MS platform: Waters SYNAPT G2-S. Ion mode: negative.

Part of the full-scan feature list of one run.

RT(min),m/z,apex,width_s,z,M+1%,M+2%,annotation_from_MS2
0.71,179.055,1.3e5,20,-,-,-,
0.71,165.040,4.2e4,20,-,-,-,
0.71,154.062,1.6e3,22,-,-,-,
0.77,216.908,5.1e4,20,-,-,-,
0.77,254.979,3.0e4,12,-,-,-,C6H7O9S-
0.77,260.871,6.4e3,17,-,-,-,
0.77,101.024,2.8e3,12,-,-,-,
0.77,143.035,2.3e3,12,-,-,-,
0.85,191.019,8.4e5,17,1,5,-,
0.85,111.009,4.6e5,13,-,-,-,
0.85,167.020,2.1e5,13,-,-,-,
0.85,173.008,5.6e4,13,1,7,-,
0.85,129.019,4.5e4,17,1,4,-,
0.85,147.029,6.8e3,17,-,-,-,
0.85,175.024,6.4e3,17,-,-,-,
0.85,205.034,4.4e3,13,-,-,-,
0.85,133.050,3.6e3,13,-,-,-,
0.85,216.032,3.5e3,20,-,-,-,
0.85,189.980,3.1e3,13,-,-,-,
0.85,243.060,2.6e3,17,-,-,-,
0.85,113.024,2.6e3,17,-,-,-,
0.85,224.996,2.0e3,32,-,-,-,
0.85,190.017,1.5e3,13,-,-,-,
0.91,204.980,1.9e4,12,-,-,-,
0.91,125.024,3.8e3,13,-,-,-,
0.91,190.964,2.0e3,12,-,-,-,
0.91,194.960,1.8e3,12,-,-,-,
0.99,405.023,3.0e4,12,-,-,-,
0.99,310.966,2.2e4,15,1,7,-,
0.99,435.951,5.9e3,15,-,-,-,
0.99,524.970,4.8e3,12,-,-,-,
0.99,452.894,3.7e3,17,-,-,-,
0.99,363.876,2.7e3,17,-,-,-,
0.99,341.894,2.3e3,15,-,-,-,
1.04,332.947,1.4e4,20,-,-,-,
1.04,427.004,9.3e3,17,-,-,-,
1.04,348.921,2.7e3,17,-,-,-,
1.04,354.929,2.0e3,17,-,-,-,
1.04,151.026,1.7e3,12,-,-,-,
1.10,128.035,5.4e3,15,-,-,-,
